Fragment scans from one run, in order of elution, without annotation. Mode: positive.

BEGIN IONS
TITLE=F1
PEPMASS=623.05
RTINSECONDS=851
477.398 23
478.163 10
557.658 24
558.278 100
559.535 5
590.854 9
591.595 5
END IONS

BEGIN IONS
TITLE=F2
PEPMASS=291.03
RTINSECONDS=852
134.964 11
143.069 9
144.978 7
147.034 11
149.090 20
158.997 8
160.997 7
197.183 8
199.254 11
217.121 21
245.149 7
255.091 21
263.105 7
273.025 100
END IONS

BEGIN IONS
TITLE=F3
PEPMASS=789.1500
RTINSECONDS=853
291.262 14
404.976 100
548.103 19
634.551 15
642.909 37
659.206 16
671.208 69
684.035 17
702.255 26
724.079 15
753.516 17
767.136 23
770.246 92
770.958 38
END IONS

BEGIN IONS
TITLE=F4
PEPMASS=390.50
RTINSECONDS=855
114.959 54
148.964 45
185.004 59
232.285 42
234.840 45
249.962 40
262.989 57
332.350 79
347.770 75
353.867 99
357.888 45
373.214 68
375.360 100
376.214 34
END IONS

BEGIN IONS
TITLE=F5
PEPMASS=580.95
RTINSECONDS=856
393.958 14
395.070 9
424.422 11
478.197 10
483.238 10
497.030 14
515.499 24
516.134 36
534.271 13
544.067 14
549.265 100
550.425 13
561.881 13
562.964 14
END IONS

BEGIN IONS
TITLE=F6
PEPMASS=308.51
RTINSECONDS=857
173.125 26
179.047 25
189.090 20
238.183 10
240.004 18
248.143 31
252.239 10
258.289 21
276.019 14
277.129 14
290.165 100
290.987 31
292.937 22
306.951 18
END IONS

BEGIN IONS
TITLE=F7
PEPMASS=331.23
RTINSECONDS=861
221.043 81
247.256 8
255.843 4
261.102 3
273.059 3
313.209 100
END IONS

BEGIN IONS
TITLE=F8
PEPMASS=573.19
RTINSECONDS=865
268.892 40
320.983 21
381.397 31
502.323 23
508.063 19
513.341 61
516.084 21
522.520 45
525.275 19
526.271 30
527.602 24
536.742 31
554.562 100
555.537 32
END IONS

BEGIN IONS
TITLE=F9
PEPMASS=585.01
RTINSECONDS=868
506.180 4
519.533 8
520.235 100
521.404 6
526.903 3
END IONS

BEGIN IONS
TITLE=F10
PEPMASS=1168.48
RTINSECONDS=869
527.434 8
537.064 7
664.092 19
850.064 13
879.475 6
922.769 6
939.163 12
997.333 11
1009.395 12
1041.074 100
1041.774 73
1123.830 17
1124.541 47
1150.347 23
END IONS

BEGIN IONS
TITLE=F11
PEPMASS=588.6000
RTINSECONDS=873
273.024 12
405.132 7
429.110 10
445.273 7
452.010 12
488.376 33
514.102 90
523.084 100
523.855 55
533.806 9
543.856 8
545.911 14
569.381 15
570.109 32
END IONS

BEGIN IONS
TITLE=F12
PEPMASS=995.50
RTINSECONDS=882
507.250 4
511.307 3
608.242 6
634.469 7
719.262 7
736.865 4
737.493 17
836.437 4
862.271 8
880.276 100
897.962 23
898.681 8
976.677 5
977.411 26
END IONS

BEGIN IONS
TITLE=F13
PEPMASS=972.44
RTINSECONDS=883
508.018 36
587.750 28
628.835 42
732.105 37
846.310 23
853.383 54
871.754 37
878.215 100
881.546 23
912.018 24
927.193 53
928.334 29
954.534 35
955.443 31
END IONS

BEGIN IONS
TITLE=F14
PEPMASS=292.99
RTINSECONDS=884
108.127 28
140.960 53
154.857 24
172.944 17
174.993 48
176.186 24
209.134 14
220.891 18
222.897 31
242.804 22
256.096 25
269.163 29
275.074 100
285.129 27
END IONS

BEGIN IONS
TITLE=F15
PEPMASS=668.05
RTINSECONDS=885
262.331 27
326.239 19
333.386 19
423.233 38
525.152 42
533.982 18
561.967 25
593.365 47
597.110 58
615.662 56
621.472 20
623.185 100
648.303 57
649.418 72
END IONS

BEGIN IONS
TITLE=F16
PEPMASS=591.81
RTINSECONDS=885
444.518 6
453.536 26
520.133 10
525.096 7
534.077 100
535.090 9
535.867 3
END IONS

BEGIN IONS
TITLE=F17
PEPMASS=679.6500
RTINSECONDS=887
322.822 16
335.174 13
459.492 17
487.477 25
555.133 52
598.017 13
614.531 100
615.527 25
620.942 14
634.529 15
635.264 22
641.109 15
661.197 60
662.503 49
END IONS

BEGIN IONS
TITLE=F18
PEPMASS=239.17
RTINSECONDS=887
147.150 12
157.007 28
171.136 43
175.059 18
183.211 66
193.034 28
195.893 56
197.009 100
211.203 90
221.196 54
224.217 81
END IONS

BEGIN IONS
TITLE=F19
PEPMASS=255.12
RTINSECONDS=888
81.081 4
93.021 4
106.947 5
109.076 14
120.994 6
123.096 8
135.075 19
149.003 76
204.263 11
205.115 100
END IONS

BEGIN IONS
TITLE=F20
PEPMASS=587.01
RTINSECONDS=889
306.011 4
441.281 4
489.341 5
507.848 12
513.584 4
520.643 8
521.468 100
522.576 8
527.591 4
528.713 8
530.634 6
550.773 4
568.056 9
577.699 4
END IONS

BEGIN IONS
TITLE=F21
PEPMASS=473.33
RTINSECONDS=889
146.144 27
198.968 5
225.903 6
246.093 100
341.968 5
346.069 9
360.171 98
384.002 5
413.285 4
415.321 6
427.071 47
437.160 4
455.197 16
464.202 13
END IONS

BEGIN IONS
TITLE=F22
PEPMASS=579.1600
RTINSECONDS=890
378.706 11
444.939 16
453.856 11
480.496 18
500.518 17
504.756 10
513.864 56
519.931 18
527.641 11
534.172 100
549.013 13
560.730 48
561.399 27
569.686 9
END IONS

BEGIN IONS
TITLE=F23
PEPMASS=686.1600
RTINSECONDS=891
300.143 24
317.804 9
340.934 5
351.847 15
369.233 22
510.240 10
511.062 100
624.208 3
667.428 9
668.103 20
669.163 4
END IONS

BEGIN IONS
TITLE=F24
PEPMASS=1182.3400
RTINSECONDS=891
692.347 10
924.217 24
937.193 7
1011.223 11
1023.553 10
1037.274 8
1054.789 29
1055.427 100
1066.721 7
1067.414 20
1085.215 13
1137.581 12
1138.384 24
1164.304 50
END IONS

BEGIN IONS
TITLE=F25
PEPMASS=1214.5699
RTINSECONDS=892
583.127 5
710.073 11
896.021 8
897.273 7
969.183 7
1043.307 8
1055.299 6
1085.442 3
1086.304 21
1087.439 100
1169.203 7
1170.279 27
1195.369 6
1196.298 14
END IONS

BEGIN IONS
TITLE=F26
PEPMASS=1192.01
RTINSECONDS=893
483.134 15
867.003 30
884.093 14
1020.781 14
1027.313 16
1028.292 21
1045.351 33
1046.415 86
1061.577 40
1062.440 18
1146.383 29
1147.486 100
1173.104 20
1174.089 17
END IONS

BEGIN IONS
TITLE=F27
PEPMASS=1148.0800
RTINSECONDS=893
768.259 5
838.201 4
839.099 21
852.715 5
853.416 5
856.486 4
857.294 8
1000.191 19
1014.170 9
1015.185 7
1017.263 9
1018.217 100
1031.878 20
1129.441 6
END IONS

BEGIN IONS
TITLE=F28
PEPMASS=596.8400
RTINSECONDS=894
454.380 15
469.040 23
483.796 20
513.563 19
524.636 16
530.949 30
531.687 100
538.088 15
551.647 14
564.277 37
565.013 14
566.284 12
579.360 23
587.220 20
END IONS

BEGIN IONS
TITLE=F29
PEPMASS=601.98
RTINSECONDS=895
485.751 7
491.295 9
507.954 8
522.022 16
522.719 19
527.469 22
528.732 6
535.983 16
536.879 100
539.362 7
557.215 17
569.451 10
582.721 17
583.370 13
END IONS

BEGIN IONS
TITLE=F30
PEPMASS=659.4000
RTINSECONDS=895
345.187 53
454.956 43
513.704 41
526.349 62
533.242 47
558.692 82
583.311 32
594.756 53
595.548 29
615.768 63
622.447 100
623.465 33
641.116 71
641.973 81
END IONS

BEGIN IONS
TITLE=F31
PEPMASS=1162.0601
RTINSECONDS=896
780.982 9
835.104 7
852.053 15
852.926 39
867.240 21
871.277 13
1013.919 15
1014.972 20
1028.077 14
1031.349 43
1032.255 100
1046.184 37
1142.546 8
1143.324 10
END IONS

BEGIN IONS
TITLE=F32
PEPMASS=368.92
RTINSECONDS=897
177.140 33
194.845 78
196.098 85
216.804 31
241.148 41
279.967 48
298.177 43
322.030 39
326.033 28
333.189 100
340.852 30
349.919 66
350.751 48
360.425 36
END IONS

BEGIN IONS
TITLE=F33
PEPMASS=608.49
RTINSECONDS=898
462.739 16
529.653 5
533.972 6
534.860 4
542.682 15
543.338 100
544.773 3
END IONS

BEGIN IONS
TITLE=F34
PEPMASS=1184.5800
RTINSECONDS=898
678.348 8
679.416 10
865.343 6
1012.282 5
1024.385 5
1038.377 5
1055.484 13
1056.397 100
1057.475 24
1138.905 10
1139.505 26
1140.499 7
1165.388 14
1166.491 8
END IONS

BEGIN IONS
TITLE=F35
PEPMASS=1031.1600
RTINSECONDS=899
398.402 44
602.187 61
723.243 19
754.568 21
831.097 71
834.361 27
849.809 24
884.516 34
897.023 40
936.309 100
972.183 26
984.463 36
994.621 20
1012.021 18
END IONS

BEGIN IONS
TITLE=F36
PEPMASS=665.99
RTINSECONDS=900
218.153 8
418.914 6
452.408 10
511.923 7
519.096 10
519.985 5
520.971 10
533.147 46
533.976 8
592.540 8
600.572 9
601.312 100
614.889 10
647.192 5
END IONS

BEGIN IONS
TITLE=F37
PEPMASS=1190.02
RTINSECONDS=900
632.674 44
733.407 70
1027.217 42
1045.208 100
1057.903 45
1060.669 82
1062.647 69
1075.158 49
1110.278 46
1113.985 53
1125.811 47
1144.879 38
1146.579 53
1172.366 37
END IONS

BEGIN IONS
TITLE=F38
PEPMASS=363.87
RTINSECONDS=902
182.138 17
250.308 5
258.094 9
264.069 11
292.044 19
294.004 31
296.004 10
305.236 11
309.050 12
316.868 16
327.171 5
331.173 11
336.137 13
345.140 100
END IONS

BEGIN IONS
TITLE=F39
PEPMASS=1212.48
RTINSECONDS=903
565.224 4
692.045 14
894.015 8
895.150 10
967.219 11
983.286 7
1041.375 5
1053.322 7
1055.183 5
1084.849 21
1085.455 100
1168.370 33
1182.275 20
1194.229 15
END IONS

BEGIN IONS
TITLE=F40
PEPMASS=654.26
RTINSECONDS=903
221.201 20
407.123 27
409.888 20
434.310 24
538.198 35
559.271 21
595.057 59
595.852 100
616.005 67
617.650 41
624.875 33
627.583 33
635.084 45
636.273 35
END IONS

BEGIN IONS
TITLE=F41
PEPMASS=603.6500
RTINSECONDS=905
293.824 12
473.568 12
480.742 12
483.494 21
505.065 18
506.357 22
523.834 12
527.242 14
533.443 15
545.198 15
560.477 10
563.074 18
571.555 100
585.141 21
END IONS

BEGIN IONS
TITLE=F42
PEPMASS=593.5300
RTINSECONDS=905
447.060 12
447.757 5
505.873 4
513.337 5
514.174 8
527.050 14
527.673 100
528.383 70
529.699 4
534.980 15
560.609 5
END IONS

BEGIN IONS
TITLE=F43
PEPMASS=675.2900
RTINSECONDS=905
553.169 12
557.235 20
589.478 16
593.313 21
596.079 21
600.162 31
613.060 100
613.974 19
614.893 15
628.580 12
629.932 39
630.903 18
652.626 16
657.447 17
END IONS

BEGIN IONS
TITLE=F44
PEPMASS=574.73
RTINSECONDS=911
267.903 55
376.023 20
428.105 21
432.417 56
458.835 34
474.199 21
476.338 21
490.794 22
511.620 54
529.321 100
530.220 36
542.056 50
555.905 45
557.127 88
END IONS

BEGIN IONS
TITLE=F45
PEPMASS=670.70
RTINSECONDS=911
274.952 8
277.228 100
372.300 14
516.314 14
525.655 34
533.854 19
570.778 9
592.964 8
605.141 31
606.219 86
610.526 20
651.644 17
652.643 11
660.585 17
END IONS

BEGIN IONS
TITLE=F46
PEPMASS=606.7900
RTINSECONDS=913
452.348 23
519.196 12
527.186 24
533.083 100
534.022 11
535.329 3
541.145 66
542.022 81
543.157 4
547.139 4
548.468 3
584.472 6
588.939 3
597.324 4
END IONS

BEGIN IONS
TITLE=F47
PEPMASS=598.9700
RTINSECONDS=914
512.330 3
520.148 8
533.392 12
534.209 100
540.930 9
END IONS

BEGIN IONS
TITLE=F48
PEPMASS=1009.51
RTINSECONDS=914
483.317 11
507.203 100
525.212 83
622.506 23
634.340 33
640.299 27
650.262 15
691.365 25
781.826 8
782.589 19
880.521 8
895.501 17
923.362 12
991.385 67
END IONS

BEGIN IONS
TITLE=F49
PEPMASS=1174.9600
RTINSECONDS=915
795.371 15
865.897 50
866.597 7
879.830 16
883.633 21
1027.090 27
1028.149 13
1029.640 9
1044.568 34
1045.319 100
1058.805 14
1059.492 7
1155.493 12
1156.367 7
END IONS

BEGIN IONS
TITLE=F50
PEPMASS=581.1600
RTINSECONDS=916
312.952 15
368.415 34
377.448 17
441.201 24
442.108 30
444.983 23
461.367 20
467.417 33
480.267 13
495.710 19
501.141 29
555.386 16
562.297 25
563.350 100
END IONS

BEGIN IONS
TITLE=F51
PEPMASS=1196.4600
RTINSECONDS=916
565.509 3
692.229 15
835.040 4
878.334 8
879.448 11
951.482 7
967.260 6
1025.101 6
1025.729 4
1037.409 8
1068.738 17
1069.393 100
1152.365 34
1178.461 13
END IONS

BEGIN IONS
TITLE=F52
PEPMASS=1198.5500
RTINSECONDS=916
692.149 11
693.162 11
879.456 10
880.436 9
1026.433 7
1068.747 7
1069.551 38
1070.433 100
1071.595 25
1152.500 11
1153.421 33
1154.541 10
1179.353 23
1180.554 6
END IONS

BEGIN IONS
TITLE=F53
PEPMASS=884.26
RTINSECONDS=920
445.173 15
554.146 22
554.967 24
573.099 12
611.718 13
652.284 40
670.011 40
772.582 11
776.983 30
822.810 22
847.053 16
865.498 100
866.180 65
866.824 88
END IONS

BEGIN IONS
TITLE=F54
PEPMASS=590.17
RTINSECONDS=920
187.163 12
235.139 12
310.857 11
394.659 9
398.750 14
428.195 16
447.493 32
518.044 37
525.767 19
526.764 12
545.476 18
546.119 69
571.036 100
571.959 55
END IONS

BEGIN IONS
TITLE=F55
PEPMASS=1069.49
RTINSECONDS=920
483.114 9
526.763 10
527.368 20
565.418 26
624.291 12
642.370 11
751.330 25
779.370 8
879.264 41
951.235 24
969.288 9
1024.772 27
1025.422 100
1051.350 41
END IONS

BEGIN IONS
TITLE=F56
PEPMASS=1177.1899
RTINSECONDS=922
796.465 5
865.920 5
866.835 7
867.478 13
868.244 16
884.962 4
886.036 6
1029.056 15
1030.016 5
1045.226 6
1046.940 100
1157.901 7
END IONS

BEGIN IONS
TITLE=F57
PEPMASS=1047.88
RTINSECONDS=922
555.517 23
556.517 11
777.934 9
796.043 23
849.244 17
850.514 28
866.176 10
867.213 45
868.417 16
985.781 12
1027.905 22
1028.961 100
1029.626 48
1030.329 74
END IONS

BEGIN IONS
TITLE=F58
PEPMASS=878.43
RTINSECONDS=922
450.341 8
527.149 9
642.598 6
664.313 6
692.376 27
750.125 9
751.217 100
806.927 7
834.083 15
835.098 20
858.555 7
859.914 9
860.735 18
861.768 7
END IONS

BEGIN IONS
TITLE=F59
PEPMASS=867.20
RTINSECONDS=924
311.913 8
440.682 8
554.691 10
555.368 14
556.142 6
777.018 33
777.958 10
794.390 9
795.137 100
796.248 9
821.762 7
847.963 53
849.024 99
850.248 6
END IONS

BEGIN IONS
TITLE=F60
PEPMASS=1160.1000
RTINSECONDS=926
666.792 27
840.670 14
849.598 19
851.629 11
869.637 31
967.082 19
1029.156 13
1029.923 100
1030.654 13
1033.257 18
1068.066 11
1102.057 12
1116.680 8
1130.509 9
END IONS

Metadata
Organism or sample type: Okeania lorea
Mass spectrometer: LTQ Advantage Max spectrometer
Study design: Cyanobacterial samples identified as Okeania lorea were analysed by LC-MS/MS for GNPS molecular networking.
Sample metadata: method: LTQ Advantage Max
Project: Cyanobacteria, Okeania lorea
MassIVE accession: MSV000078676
